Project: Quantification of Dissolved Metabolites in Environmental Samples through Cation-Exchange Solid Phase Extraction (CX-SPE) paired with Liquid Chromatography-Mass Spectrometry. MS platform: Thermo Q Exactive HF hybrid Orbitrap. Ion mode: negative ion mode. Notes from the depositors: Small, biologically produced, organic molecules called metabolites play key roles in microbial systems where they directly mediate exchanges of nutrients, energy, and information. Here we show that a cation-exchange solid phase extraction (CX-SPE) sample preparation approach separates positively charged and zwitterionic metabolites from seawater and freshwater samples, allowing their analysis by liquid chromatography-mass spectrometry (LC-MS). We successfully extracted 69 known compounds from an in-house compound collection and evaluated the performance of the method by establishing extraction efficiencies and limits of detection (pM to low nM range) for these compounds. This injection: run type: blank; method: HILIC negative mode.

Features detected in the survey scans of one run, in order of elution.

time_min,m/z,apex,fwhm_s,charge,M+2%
3.83,149.083,7.4e4,41,-,-
3.83,182.046,7.4e4,15,-,-
3.83,229.085,7.0e4,17,-,-
3.83,193.050,6.4e4,12,-,-
3.83,200.997,6.2e4,22,-,-
3.83,189.089,6.1e4,16,-,-
3.83,125.071,5.9e4,28,-,-
3.83,193.073,5.8e4,95,-,-
3.83,223.074,5.4e4,27,-,-
3.83,213.015,5.3e4,5,-,-
3.83,61.009,4.9e4,29,-,-
3.83,164.057,4.8e4,14,-,-
3.83,152.082,4.7e4,14,-,-
3.85,242.013,3.2e5,12,1,-
3.85,115.039,2.5e5,49,-,-
3.85,251.003,2.1e5,6,-,-
3.85,189.981,1.4e5,8,-,-
3.85,152.035,8.1e4,6,-,-
3.85,217.505,5.3e4,21,-,-
3.85,242.050,5.2e4,25,-,-
3.85,196.016,5.0e4,7,-,-
3.85,305.140,5.0e4,6,-,-
3.85,211.007,4.5e4,22,-,-
3.85,250.145,4.4e4,28,-,-
3.87,173.013,2.2e5,8,-,-
3.87,77.969,2.2e5,208,-,-
3.87,230.013,2.1e5,11,-,-
3.87,103.039,1.2e5,32,-,-
3.87,277.018,1.1e5,6,-,-
3.87,347.035,8.5e4,13,-,-
3.87,188.939,7.8e4,118,-,-
3.87,200.058,5.4e4,35,-,-
3.87,229.145,4.6e4,40,-,-
3.87,149.054,4.3e4,11,-,-
3.88,164.035,1.6e5,10,-,-
3.88,322.040,6.9e4,5,-,-
3.88,117.928,5.2e4,71,-,-
3.88,178.054,4.7e4,15,-,-
3.88,61.006,4.7e4,14,-,-
3.88,251.106,4.6e4,37,-,-
3.90,225.052,5.3e4,19,-,-
3.90,167.002,4.5e4,16,-,-
3.91,204.976,1.5e5,13,-,-
3.91,115.029,1.1e5,24,-,-
3.91,255.101,6.5e4,25,-,-
3.91,270.046,5.3e4,14,-,-
3.91,215.093,5.2e4,51,-,-
3.91,226.073,4.9e4,14,-,-
3.91,216.005,4.9e4,16,-,-
3.91,126.904,4.8e4,35,-,-
3.91,181.051,4.6e4,14,-,-
3.91,197.083,4.5e4,25,-,-
3.91,158.035,4.2e4,9,-,-
3.93,132.045,4.4e4,33,-,-
3.95,153.030,6.6e4,27,-,-
3.95,94.997,4.9e4,29,-,-
3.95,147.056,4.7e4,8,-,-
3.96,151.051,6.3e4,60,-,-
3.96,96.969,4.7e4,62,-,-
4.01,269.042,3.5e5,18,-,-
4.01,122.035,2.6e5,12,-,-
4.01,111.019,1.1e5,44,-,-
4.01,206.163,1.0e5,153,-,-
4.01,94.004,5.4e4,13,-,-
4.01,169.052,5.1e4,4,-,-
4.02,99.055,6.0e4,27,-,-
4.02,224.044,5.4e4,16,-,-
4.02,178.050,5.0e4,38,-,-
4.02,93.972,4.6e4,31,-,-
4.02,185.154,4.4e4,44,-,-
4.04,176.038,2.1e5,41,-,-
4.04,198.017,1.6e5,37,-,-
4.06,148.952,1.9e5,316,-,-
4.06,194.076,1.3e5,41,-,-
4.06,167.038,5.6e4,21,-,-
4.06,221.155,5.2e4,106,-,-
4.06,171.831,4.7e4,20,-,-
4.06,346.873,4.5e4,52,-,-
4.06,155.018,4.5e4,9,-,-
4.07,200.002,2.6e5,14,-,-
4.07,212.002,8.9e4,20,-,-
4.09,110.975,8.5e4,11,-,-
4.09,61.027,6.7e4,8,-,-
4.10,113.032,4.1e4,13,-,-
4.12,194.906,1.2e5,116,-,-
4.12,343.065,4.2e4,32,-,-
4.13,257.240,4.5e4,29,-,-
4.13,110.957,4.4e4,6,-,-
4.15,183.510,1.0e5,20,-,-
4.16,90.009,3.2e5,7,-,-
4.16,173.986,2.0e5,10,-,-
4.16,160.062,1.4e5,8,-,-
4.16,140.046,6.3e4,64,-,-
4.16,61.010,4.7e4,38,-,-
4.16,131.061,4.2e4,14,-,-
4.18,199.062,5.5e4,44,-,-
4.20,152.071,5.5e4,88,-,-
4.24,167.053,1.3e5,17,-,-
4.24,182.009,1.3e5,20,-,-
4.24,243.993,8.2e4,32,-,-
4.24,61.027,6.1e4,13,-,-
4.24,328.156,5.8e4,89,-,-
4.26,216.994,7.4e4,12,-,-
4.26,182.510,6.6e4,21,-,-
4.29,138.067,3.0e5,23,-,-
4.29,107.024,2.8e5,19,-,-
4.29,90.009,2.8e5,7,-,-
4.29,144.056,2.7e5,6,-,-
4.29,116.928,2.6e5,50,-,-
4.29,146.072,2.5e5,16,-,-
4.29,198.078,2.4e5,16,-,-
4.29,172.062,2.2e5,7,-,-
4.29,189.078,2.1e5,7,-,-
4.29,116.024,1.8e5,7,-,-
4.29,161.083,1.8e5,23,-,-
4.29,61.002,1.8e5,10,-,-
4.29,137.035,1.7e5,32,-,-
4.29,174.078,1.6e5,26,-,-
4.29,89.013,1.5e5,7,-,-
4.29,190.073,1.5e5,20,-,-
4.29,135.056,1.3e5,19,-,-
4.29,146.035,1.2e5,17,-,-
4.29,133.040,1.2e5,8,-,-
4.29,183.067,1.2e5,13,-,-
4.29,228.089,1.1e5,15,-,-
4.29,210.079,1.1e5,8,-,-
4.29,148.062,9.8e4,23,-,-
4.29,204.089,9.6e4,23,-,-
4.29,237.090,8.4e4,7,-,-
4.29,135.030,7.2e4,6,-,-
4.29,229.085,6.9e4,20,-,-
4.29,200.058,6.7e4,8,-,-
4.29,76.003,6.2e4,24,-,-
4.29,178.062,6.0e4,57,-,-
4.29,182.047,5.4e4,25,-,-
4.29,137.071,5.4e4,36,-,-
4.29,178.073,5.0e4,38,-,-
4.29,227.607,4.9e4,34,-,-
4.29,255.100,4.9e4,30,-,-
4.29,94.004,4.6e4,15,-,-
4.29,97.003,4.3e4,13,-,-
4.29,94.963,4.2e4,11,-,-
4.31,93.008,2.4e5,7,-,-
4.31,162.023,1.8e5,25,-,-
4.31,161.046,1.4e5,23,-,-
4.31,189.089,6.9e4,23,-,-
4.31,113.023,5.5e4,26,-,-
4.31,139.014,5.0e4,20,-,-
4.31,180.030,4.6e4,15,-,-
4.34,211.002,7.5e4,28,-,-
4.35,125.899,7.7e4,34,-,-
4.35,165.041,4.5e4,85,-,-
4.39,256.029,1.8e5,21,-,-
4.39,211.499,7.7e4,8,-,-
4.39,94.996,4.9e4,36,-,-
4.39,419.187,4.2e4,24,-,-
4.40,203.489,6.6e4,32,-,-
4.40,215.093,5.5e4,39,-,-
4.42,94.029,1.4e5,57,-,-
4.42,61.010,4.8e4,12,-,-
4.43,135.067,2.7e5,23,-,-
4.43,202.073,1.8e5,30,-,-
4.43,213.090,1.3e5,16,-,-
4.43,223.074,6.6e4,27,-,-
4.43,146.055,6.5e4,30,-,-
4.43,241.085,6.2e4,24,-,-
4.43,61.027,5.9e4,29,-,-
4.43,269.116,5.6e4,18,-,-
4.43,252.101,5.2e4,30,-,-
4.43,215.105,4.8e4,36,-,-
4.43,216.501,4.4e4,30,-,-
4.45,210.997,2.8e5,45,-,-
4.45,192.030,2.1e5,20,-,-
4.45,194.046,9.6e4,11,-,-
4.45,265.158,4.5e4,46,-,-
4.48,95.024,3.6e5,19,-,-
4.48,96.056,3.2e5,19,-,-
4.48,175.062,3.2e5,20,-,-
4.48,123.067,3.1e5,4,-,-
4.48,111.055,2.9e5,11,-,-
4.48,108.056,2.8e5,5,-,-
4.48,173.083,2.8e5,11,-,-
4.48,162.078,2.7e5,8,-,-
4.48,108.019,2.7e5,4,-,-
4.48,149.046,2.7e5,8,-,-
4.48,121.040,2.4e5,12,-,-
4.48,134.072,2.1e5,10,-,-
4.48,200.094,2.0e5,8,-,-
4.48,67.029,1.6e5,9,-,-
4.48,104.024,1.4e5,8,-,-
4.48,74.024,1.3e5,12,-,-
4.48,191.094,1.3e5,16,-,-
4.48,188.094,1.3e5,19,-,-
4.48,94.040,1.2e5,4,-,-
4.48,188.057,1.2e5,14,-,-
4.48,84.019,1.1e5,24,-,-
4.48,69.008,1.1e5,8,-,-
4.48,211.074,1.1e5,10,-,-
4.48,98.035,1.0e5,10,-,-
4.48,113.035,1.0e5,165,-,-
